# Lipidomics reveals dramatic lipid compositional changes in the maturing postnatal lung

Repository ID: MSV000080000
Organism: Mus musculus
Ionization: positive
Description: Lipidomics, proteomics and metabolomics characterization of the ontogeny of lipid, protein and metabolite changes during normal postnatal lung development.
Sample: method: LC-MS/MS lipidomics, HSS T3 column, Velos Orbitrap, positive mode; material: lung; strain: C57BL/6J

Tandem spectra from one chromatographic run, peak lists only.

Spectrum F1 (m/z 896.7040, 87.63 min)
879.760: 100.0
551.460: 95.6
837.712: 59.5
183.949: 52.0
811.615: 47.3
599.567: 45.3
623.555: 37.9
575.512: 24.9
878.991: 20.1
861.653: 16.1
838.597: 15.5
577.562: 15.4
713.712: 14.4
601.551: 14.1
597.499: 13.3
836.997: 13.3
756.652: 6.8
576.514: 6.4
812.337: 6.4
651.533: 5.9
880.675: 5.5
711.720: 5.4

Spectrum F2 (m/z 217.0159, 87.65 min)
158.026: 100.0
199.040: 60.4
157.019: 46.9
189.039: 16.5
147.181: 13.5
155.043: 13.0
173.046: 10.8
156.137: 9.9
180.979: 8.6
160.157: 7.1
185.115: 7.0
175.070: 6.5
125.001: 5.8
133.135: 5.1
115.022: 4.7
161.044: 4.1
114.035: 3.0
143.078: 2.8
188.189: 2.6
139.080: 2.5
136.071: 2.5
148.956: 2.5

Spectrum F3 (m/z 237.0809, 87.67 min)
196.038: 100.0
116.967: 61.4
195.035: 49.0
117.971: 26.5
178.121: 5.6
135.981: 4.4

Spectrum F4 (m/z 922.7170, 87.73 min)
837.672: 100.0
577.524: 76.6
905.842: 51.0
649.486: 21.5
623.549: 20.2
625.655: 13.9
575.530: 12.9
863.637: 12.6
904.731: 8.5
887.787: 8.2
601.512: 7.4
603.660: 6.1
838.766: 5.7
311.200: 5.7
576.604: 4.6
627.635: 3.7
293.254: 3.6
686.508: 3.5
621.423: 3.1
313.295: 3.0
578.530: 2.6
663.793: 2.5

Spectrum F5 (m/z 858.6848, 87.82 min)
183.943: 100.0
799.392: 44.0
840.639: 23.9
800.534: 15.9
841.785: 15.8
773.824: 7.5
675.675: 5.7
823.811: 5.5
734.608: 5.5
594.517: 5.0
196.095: 4.2
784.801: 4.1
760.681: 3.7
725.349: 3.6
504.360: 3.4
728.432: 3.2
194.890: 3.0
599.517: 2.9
528.609: 2.9
797.144: 2.9
306.095: 2.8
620.912: 2.8

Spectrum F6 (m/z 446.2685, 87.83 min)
430.089: 100.0
429.428: 38.1
428.274: 21.9
342.012: 4.9
411.072: 4.6
410.263: 4.5
123.069: 3.7
404.409: 3.4
386.269: 3.4
252.192: 3.1
431.219: 3.0
388.231: 2.5
316.239: 2.4
369.231: 2.2
295.174: 2.1
219.056: 2.0

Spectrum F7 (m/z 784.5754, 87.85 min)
725.522: 100.0
183.978: 76.6
766.572: 18.3
726.593: 15.8
601.567: 15.7
767.479: 11.1
643.636: 5.8
579.673: 4.5
185.005: 4.2
538.583: 3.5
749.905: 3.5
748.829: 3.4
724.534: 3.1
754.738: 3.1
497.496: 2.9
641.608: 2.9
541.441: 2.8
478.296: 2.8
603.937: 2.5
539.517: 2.5
765.971: 2.5
553.949: 2.4

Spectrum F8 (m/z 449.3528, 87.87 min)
431.356: 100.0
291.185: 70.3
141.111: 62.4
290.179: 59.2
142.130: 40.8
389.260: 33.3
308.243: 28.7
432.292: 22.4
433.197: 15.8
391.225: 15.4
289.220: 14.3
309.271: 14.2
143.070: 9.6
149.055: 9.4
407.247: 8.2
100.134: 8.1
405.318: 7.0
221.206: 6.8
255.195: 6.6
390.372: 6.2
281.256: 6.1
413.427: 5.8

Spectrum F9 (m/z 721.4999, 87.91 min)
184.073: 100.0
703.612: 55.5
597.614: 46.0
661.492: 38.1
537.572: 28.9
184.968: 24.0
483.363: 18.0
623.633: 14.8
627.501: 14.6
591.509: 12.4
465.463: 11.0
664.648: 9.8
605.596: 9.6
704.585: 9.2
633.248: 8.6
551.462: 8.2
559.394: 8.2
403.385: 8.1
666.327: 7.9
475.400: 7.7
337.267: 7.6
685.635: 7.2

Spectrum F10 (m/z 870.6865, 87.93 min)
183.971: 100.0
853.715: 25.1
852.854: 8.1
551.515: 7.1
811.577: 6.9
575.578: 6.0
597.523: 5.2
573.429: 5.1
523.517: 4.7
785.563: 4.5
608.560: 4.2
625.572: 4.0
549.467: 3.8
685.577: 2.7
599.593: 2.3
524.523: 2.2
835.992: 2.1
606.389: 2.1

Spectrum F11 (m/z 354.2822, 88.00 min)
103.069: 100.0
175.099: 63.1
337.235: 29.1
336.324: 6.9
266.902: 4.5

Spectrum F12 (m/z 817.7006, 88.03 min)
184.010: 100.0
799.766: 24.7
185.028: 14.9
677.635: 7.3
186.079: 6.2
800.737: 6.0
757.523: 6.0
774.688: 5.8
775.636: 4.4
758.758: 3.0
759.613: 2.3
676.664: 2.2

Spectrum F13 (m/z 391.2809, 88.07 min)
279.072: 100.0
148.955: 93.8
113.052: 33.6
261.137: 20.1
167.055: 16.0
373.302: 12.4
374.305: 4.8
279.876: 2.6
331.222: 2.6
260.199: 2.6
345.182: 2.6
277.205: 2.3
346.280: 2.0

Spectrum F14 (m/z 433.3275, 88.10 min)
98.984: 100.0
149.022: 20.1
210.949: 10.6
208.952: 10.1
433.323: 2.1

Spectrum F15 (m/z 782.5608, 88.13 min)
723.522: 100.0
184.030: 44.8
599.547: 16.2
724.585: 15.5
641.678: 9.0
764.731: 3.1
537.620: 3.0
722.678: 3.0
523.577: 2.4
393.271: 2.2
600.541: 2.1

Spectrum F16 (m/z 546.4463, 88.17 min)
529.353: 100.0
447.331: 77.1
528.367: 67.2
486.456: 19.2
487.406: 18.7
488.374: 17.1
511.397: 12.5
489.145: 10.5
459.328: 10.4
156.102: 10.2
472.830: 9.5
537.918: 8.4
510.441: 7.4
461.031: 7.1
503.243: 6.6
415.303: 5.9
269.201: 5.5
319.103: 5.5
458.313: 5.5
474.654: 5.3
484.402: 5.0
500.968: 5.0

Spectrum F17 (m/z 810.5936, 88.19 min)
751.530: 100.0
183.954: 41.2
752.514: 17.8
627.551: 12.6
750.723: 10.7
537.462: 8.8
551.463: 6.2
725.603: 5.2
792.489: 5.2
793.640: 5.1
628.580: 3.7
669.688: 3.3
184.964: 2.7
686.837: 2.3

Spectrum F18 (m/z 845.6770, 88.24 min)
183.994: 100.0
827.709: 19.9
185.061: 18.7
828.689: 17.6
548.604: 6.4
786.661: 5.4
600.338: 4.3
785.904: 4.2
660.736: 3.6
524.479: 3.4
523.408: 3.3
704.611: 3.2
726.626: 2.8
599.472: 2.5
581.545: 2.5
810.782: 2.5
784.104: 2.4
522.614: 2.4
787.740: 2.3
186.049: 2.2
573.571: 2.1
253.137: 2.0

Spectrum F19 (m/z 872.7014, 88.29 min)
183.989: 100.0
855.728: 42.1
599.502: 19.3
575.532: 15.9
551.553: 11.5
854.842: 5.5
577.558: 5.0
573.491: 3.8
601.457: 2.6
837.810: 2.5
185.102: 2.4
608.552: 2.3
210.256: 2.2

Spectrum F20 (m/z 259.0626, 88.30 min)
259.063: 100.0
217.016: 10.5
156.959: 6.5
114.913: 6.2
202.157: 1.9
242.189: 1.0
216.148: 0.7
172.953: 0.7
175.111: 0.5
216.173: 0.5

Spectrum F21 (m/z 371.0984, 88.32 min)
195.035: 100.0
285.008: 19.3
355.067: 19.1
116.967: 14.6
329.005: 8.9
310.995: 8.4
268.948: 7.9
353.041: 4.2
159.014: 2.8
118.983: 2.1
252.953: 2.0
192.896: 2.0

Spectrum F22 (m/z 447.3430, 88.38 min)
290.180: 100.0
141.052: 62.2
289.077: 59.5
142.080: 36.6
308.207: 26.6
85.086: 20.3
307.251: 15.1
432.080: 9.2
431.282: 6.6
149.037: 5.1
430.476: 4.7
149.997: 3.7
413.352: 3.1
388.294: 3.0
167.049: 2.5
390.476: 2.2

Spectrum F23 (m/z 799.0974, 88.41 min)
781.697: 100.0
657.697: 90.2
755.547: 86.8
739.698: 80.4
184.043: 74.5
740.618: 60.5
780.688: 59.4
756.560: 58.0
741.581: 40.5
658.684: 35.9
615.648: 29.2
605.175: 23.5
570.560: 22.9
517.488: 19.3
738.638: 17.8
674.682: 17.2
714.493: 15.7
411.153: 15.1
675.699: 14.4
599.456: 14.3
543.567: 14.1
722.544: 13.9

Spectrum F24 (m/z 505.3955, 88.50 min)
487.405: 100.0
445.379: 39.4
447.114: 30.2
488.299: 28.2
417.259: 14.9
448.381: 12.3
496.725: 12.0
405.206: 12.0
469.395: 11.9
429.170: 10.7
431.312: 10.6
420.335: 9.6
461.440: 9.5
459.392: 9.1
370.968: 8.7
443.446: 8.0
281.066: 7.7
335.246: 7.6
293.333: 6.9
308.277: 6.6
407.185: 6.6
463.685: 6.5

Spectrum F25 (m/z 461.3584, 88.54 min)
149.022: 100.0
389.249: 34.1
255.119: 16.9
181.082: 11.0
123.041: 10.7
100.111: 9.9
137.056: 7.2
215.189: 7.1
257.093: 6.3
197.078: 6.1
449.865: 6.1
241.032: 5.9
320.382: 5.8
232.083: 5.8
155.020: 5.6
373.142: 5.6
436.209: 5.6
256.265: 5.2

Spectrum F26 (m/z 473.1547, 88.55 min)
195.034: 100.0
237.081: 33.1
417.215: 20.9
116.967: 16.5
361.153: 13.3
103.075: 13.0
325.160: 4.4
134.977: 3.6
123.041: 3.0
399.197: 2.9
267.117: 2.7
305.092: 2.6
137.056: 2.6
209.078: 2.4
341.153: 2.3
255.120: 2.1
195.096: 2.0

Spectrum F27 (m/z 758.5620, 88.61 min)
183.989: 100.0
699.515: 21.9
502.944: 10.0
281.075: 9.2
740.568: 8.5
698.516: 6.5
700.447: 6.1
429.098: 6.0
575.484: 4.4
503.957: 4.1
430.090: 3.1
576.252: 2.9
722.810: 2.9
741.560: 2.3
364.321: 2.2

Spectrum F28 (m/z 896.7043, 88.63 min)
879.768: 100.0
551.523: 70.5
837.659: 63.0
183.999: 35.4
811.601: 35.3
575.557: 28.7
599.605: 25.9
623.490: 24.2
838.687: 21.0
878.675: 17.7
836.634: 10.4
597.585: 8.3
713.687: 8.2
313.304: 7.3
577.516: 5.9
812.590: 5.5
651.647: 5.5
756.532: 4.9
861.842: 4.9
552.301: 4.6
625.680: 4.5
711.642: 4.4

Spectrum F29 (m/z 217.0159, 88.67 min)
158.029: 100.0
199.150: 39.7
173.103: 20.2
175.078: 14.6
147.139: 12.7
171.203: 9.9
155.050: 9.8
188.180: 9.4
161.127: 7.4
185.231: 6.6
200.174: 6.6
115.112: 5.6
156.198: 4.6
129.001: 3.3
160.181: 3.2
174.148: 2.8
135.083: 2.3
159.147: 2.3
145.124: 2.2

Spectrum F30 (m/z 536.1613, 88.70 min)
299.060: 100.0
415.034: 51.3
281.049: 47.5
476.867: 44.7
149.044: 37.2
417.854: 25.8
359.026: 15.4
344.975: 15.2
167.054: 14.4
223.062: 9.9
221.083: 9.0
503.104: 8.0
320.917: 7.3
239.093: 7.3
341.015: 6.1
477.869: 5.3
451.861: 5.1
358.843: 4.9
322.913: 4.3
434.857: 3.5
302.907: 3.1
100.112: 2.5

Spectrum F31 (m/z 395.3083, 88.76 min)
377.209: 100.0
335.260: 37.5
378.118: 26.3
337.218: 22.3
353.089: 18.6
333.293: 14.5
336.263: 12.2
359.261: 10.9
321.144: 9.8
366.253: 8.4
193.134: 7.5
293.135: 7.1
341.094: 6.7
338.217: 6.6
209.123: 6.5
151.122: 6.3
305.257: 6.1
227.223: 5.8
255.196: 5.7
251.167: 5.6
289.196: 5.5
111.132: 5.5

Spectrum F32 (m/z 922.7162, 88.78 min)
837.685: 100.0
577.510: 71.8
905.772: 53.2
649.635: 24.6
623.521: 17.3
575.489: 11.5
625.636: 10.1
904.688: 7.8
863.636: 7.0
686.440: 6.5
603.578: 5.0
601.531: 4.6
862.690: 4.4
864.710: 4.3
311.333: 4.2
838.704: 4.0
840.693: 3.1
888.013: 3.1
578.285: 3.0
313.248: 2.9
778.714: 2.9
576.529: 2.9

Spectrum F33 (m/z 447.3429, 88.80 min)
289.033: 100.0
141.088: 62.4
307.160: 27.1
85.029: 16.7
99.052: 15.0
431.178: 6.4
148.960: 4.4

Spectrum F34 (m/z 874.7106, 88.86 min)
601.552: 100.0
575.527: 64.1
857.751: 60.9
577.547: 51.8
184.012: 29.0
856.849: 8.8
184.998: 8.2
551.571: 7.3
839.834: 6.4
728.661: 5.1
576.684: 4.7
603.683: 4.6
815.638: 4.3
578.483: 4.1
313.301: 3.2
600.578: 3.2
756.578: 3.0
579.609: 2.9
574.533: 2.8
814.653: 2.7
573.671: 2.7
552.604: 2.4

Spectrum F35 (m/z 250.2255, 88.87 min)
138.080: 100.0
193.108: 63.5
178.149: 53.9
190.080: 41.4
153.176: 28.0
179.188: 25.4
140.084: 22.0
232.126: 19.5
233.092: 16.5
192.080: 10.7
208.116: 5.9
191.073: 3.1
207.223: 2.7
209.067: 2.5
180.123: 2.3
111.079: 2.3

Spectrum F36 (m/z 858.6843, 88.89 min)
184.025: 100.0
799.549: 52.1
858.689: 38.5
840.811: 27.7
673.641: 11.6
717.834: 9.4
841.785: 8.8
822.796: 6.7
602.429: 5.9
800.712: 5.7
727.648: 5.6
773.320: 5.3
675.713: 4.9
771.639: 4.8
828.568: 4.7
815.645: 4.6
196.204: 4.3
784.651: 4.2
735.668: 4.1
576.588: 4.0
574.490: 3.7
849.285: 3.6

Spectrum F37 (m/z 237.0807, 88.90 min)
196.038: 100.0
116.967: 58.1
195.034: 48.1
117.970: 27.0
134.978: 5.8
178.121: 4.8
233.060: 2.5
192.162: 2.3
152.865: 2.2
149.871: 2.1

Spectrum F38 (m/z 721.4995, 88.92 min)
184.031: 100.0
703.518: 87.2
661.560: 51.4
597.550: 43.7
580.624: 20.2
185.130: 19.4
591.433: 18.2
704.442: 15.1
537.578: 12.6
647.086: 11.3
685.472: 11.2
678.985: 10.4
515.466: 8.3
461.751: 7.7
485.304: 7.5
465.348: 7.2
570.945: 7.1
483.317: 6.8
403.284: 6.6
291.190: 6.6
624.590: 6.5
511.434: 6.4

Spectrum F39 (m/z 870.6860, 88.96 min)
183.975: 100.0
853.772: 21.3
811.722: 11.6
852.777: 8.2
597.488: 5.7
785.726: 5.6
575.602: 5.5
573.513: 5.5
810.755: 5.4
625.653: 5.2
549.556: 5.1
551.640: 4.5
835.811: 3.9
687.658: 3.4
685.713: 2.9
523.543: 2.7
608.550: 2.1

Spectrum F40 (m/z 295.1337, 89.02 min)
237.069: 100.0
207.032: 93.1
277.178: 92.9
238.164: 31.0
235.177: 27.3
278.207: 27.1
223.238: 20.3
259.263: 15.9
221.152: 15.1
253.121: 14.5
222.180: 12.3
225.154: 10.5
165.196: 10.5
252.271: 9.3
149.171: 8.0
179.206: 7.8
123.149: 6.7
198.206: 6.6
236.209: 6.0
249.142: 6.0
137.106: 5.8
151.105: 5.8

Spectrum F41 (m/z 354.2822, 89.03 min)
103.067: 100.0
175.057: 66.0
337.170: 32.3
336.329: 6.5
266.893: 4.1

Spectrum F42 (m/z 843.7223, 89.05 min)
183.979: 100.0
825.744: 35.1
843.711: 12.9
758.581: 10.8
783.677: 7.0
826.696: 6.1
784.737: 5.7
185.009: 3.0

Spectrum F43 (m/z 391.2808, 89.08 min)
148.996: 100.0
279.114: 98.8
113.109: 36.0
166.956: 16.6
261.125: 16.5
373.304: 10.9
71.069: 9.8
374.219: 5.1
331.336: 3.9
278.142: 2.8
233.089: 2.1

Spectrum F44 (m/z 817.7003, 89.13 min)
184.023: 100.0
799.672: 21.8
185.001: 13.1
186.011: 7.4
758.784: 6.9
676.626: 6.6
677.620: 6.4
800.707: 6.3
775.686: 5.2
774.606: 5.0
757.621: 3.6
759.625: 3.0
798.786: 2.9
632.615: 2.8
760.505: 2.8

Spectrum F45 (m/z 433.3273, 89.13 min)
98.984: 100.0
210.948: 33.7
149.022: 23.0
208.951: 21.4
322.913: 5.1
320.916: 5.0
212.945: 3.0

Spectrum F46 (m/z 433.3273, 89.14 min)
275.024: 100.0
320.845: 95.0
289.073: 92.0
322.836: 62.7
141.159: 62.0
127.022: 54.9
415.244: 28.9
85.097: 28.7
307.216: 23.8
293.177: 19.5
148.975: 16.0
99.045: 15.1
416.229: 13.9
373.103: 11.4
318.990: 10.5
321.810: 9.3
210.942: 8.4
208.914: 8.4
239.125: 6.5
375.200: 6.2
344.997: 5.4
425.097: 4.6

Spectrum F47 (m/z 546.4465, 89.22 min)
529.429: 100.0
447.294: 91.2
528.372: 85.2
488.508: 35.0
486.345: 19.3
511.389: 17.3
487.457: 13.6
473.309: 12.1
448.293: 10.9
416.254: 10.4
470.316: 9.6
461.237: 9.1
502.317: 8.7
530.317: 8.5
510.175: 8.3
352.907: 8.2
537.836: 7.8
195.066: 7.7
417.421: 7.6
339.154: 7.6
489.387: 7.4
443.273: 6.5

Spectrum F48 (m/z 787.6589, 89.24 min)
183.970: 100.0
769.683: 21.8
745.455: 6.1
184.931: 5.9
729.527: 4.8
744.564: 4.6
647.553: 4.6
727.673: 3.7
646.661: 3.2
770.623: 3.2

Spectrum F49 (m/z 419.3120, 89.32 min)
275.032: 100.0
127.032: 53.7
401.357: 26.4
293.110: 26.3
402.314: 15.2
85.049: 13.3
363.048: 10.0
148.974: 9.2
377.077: 7.6
289.215: 7.3
359.099: 6.4
345.182: 6.3
141.140: 4.6
383.471: 4.4
335.416: 3.2
137.043: 3.2
360.690: 3.2
343.351: 2.6
285.112: 2.3
384.327: 2.2
113.131: 2.2
279.212: 2.2

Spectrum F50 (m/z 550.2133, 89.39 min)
533.212: 100.0
369.173: 53.9
532.570: 51.5
221.022: 50.1
443.033: 34.5
295.051: 28.1
270.278: 17.5
350.202: 14.6
531.498: 14.0
517.154: 8.5
490.569: 8.0
492.487: 7.7
355.273: 5.5
491.706: 5.5
489.423: 3.8
477.459: 3.4
515.128: 3.0
313.329: 2.9
465.294: 2.8
462.531: 2.5
440.725: 2.5
518.413: 2.4

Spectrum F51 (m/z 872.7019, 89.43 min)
183.997: 100.0
855.729: 37.1
575.523: 16.2
599.489: 12.0
551.520: 7.6
573.547: 3.4
608.541: 3.2
601.608: 2.9
577.540: 2.7
687.674: 2.6
185.061: 2.1

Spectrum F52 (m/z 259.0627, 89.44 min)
259.063: 100.0
217.016: 11.5
156.960: 6.4
114.913: 6.2
202.158: 1.8
216.150: 1.1
175.109: 1.0
216.173: 0.9
195.883: 0.7
241.196: 0.7
200.129: 0.6

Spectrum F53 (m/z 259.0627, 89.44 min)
241.169: 100.0
217.057: 38.5
242.191: 37.2
199.188: 29.4
202.177: 21.1
161.184: 15.1
216.121: 13.1
163.100: 11.2
203.141: 10.6
139.008: 10.2
200.027: 9.1
214.093: 8.3
155.132: 7.9
173.124: 6.9
156.966: 6.9
226.219: 6.7
127.997: 6.7
213.101: 6.7
175.135: 6.5
152.127: 6.3
149.058: 5.7
224.170: 5.6

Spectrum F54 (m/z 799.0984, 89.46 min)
183.952: 100.0
739.591: 94.7
781.633: 81.0
657.646: 73.5
780.725: 69.0
740.533: 53.1
755.524: 45.8
756.584: 32.9
658.659: 31.1
605.120: 23.0
741.699: 21.9
571.435: 21.5
553.446: 19.2
517.668: 16.7
543.547: 15.8
429.211: 15.6
497.227: 13.5
700.796: 13.4
410.906: 12.4
723.512: 12.4
714.516: 12.1
711.748: 11.8

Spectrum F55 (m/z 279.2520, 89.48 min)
164.142: 100.0
279.255: 85.6
124.111: 82.4
236.211: 76.6
222.195: 63.8
207.184: 58.5
150.127: 39.4
138.127: 38.6
139.122: 33.5
153.138: 24.4
262.226: 22.5
179.153: 15.8
98.096: 11.2
165.138: 10.1
149.023: 8.6
110.096: 8.4
196.180: 7.7
167.153: 7.6
178.158: 7.5
221.200: 7.0
141.138: 6.8
127.122: 6.4

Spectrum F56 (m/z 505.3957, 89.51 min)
487.448: 100.0
488.436: 40.4
447.200: 27.3
445.381: 25.8
446.286: 18.6
429.444: 13.0
418.407: 12.8
461.413: 12.1
281.248: 10.4
469.429: 10.3
489.398: 10.2
420.260: 9.8
378.332: 9.7
417.218: 9.0
443.321: 9.0
433.284: 8.7
174.111: 8.4
235.214: 8.2
303.081: 8.1
421.286: 8.0
470.288: 8.0
255.062: 7.9

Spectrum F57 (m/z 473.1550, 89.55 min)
195.035: 100.0
116.967: 36.6
361.154: 14.6
237.081: 11.6
417.217: 7.7
305.091: 7.6
103.075: 7.2
325.159: 4.1
134.977: 4.1
181.082: 3.7
267.118: 3.5
167.154: 2.8
209.076: 2.7
341.153: 2.1
123.042: 2.1

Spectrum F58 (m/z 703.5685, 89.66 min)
183.959: 100.0
685.629: 24.1
364.274: 10.8
365.232: 9.2
686.563: 4.7
340.299: 2.9
339.329: 2.7
643.605: 2.4
605.542: 2.2

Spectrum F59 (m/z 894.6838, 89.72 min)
184.072: 100.0
146.981: 42.7
711.622: 28.5
689.639: 16.8
835.612: 6.1
124.999: 3.2
894.687: 3.1

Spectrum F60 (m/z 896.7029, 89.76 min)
879.750: 100.0
837.689: 79.7
551.525: 72.7
811.688: 39.7
184.022: 33.0
623.548: 32.9
599.593: 26.7
575.598: 25.4
838.721: 12.6
836.704: 11.2
713.690: 10.1
601.588: 9.9
878.788: 8.6
712.799: 8.2
597.615: 7.2
711.805: 6.3
756.316: 5.6
577.572: 5.6
311.239: 5.3
651.530: 4.9
528.438: 4.3
293.313: 4.2
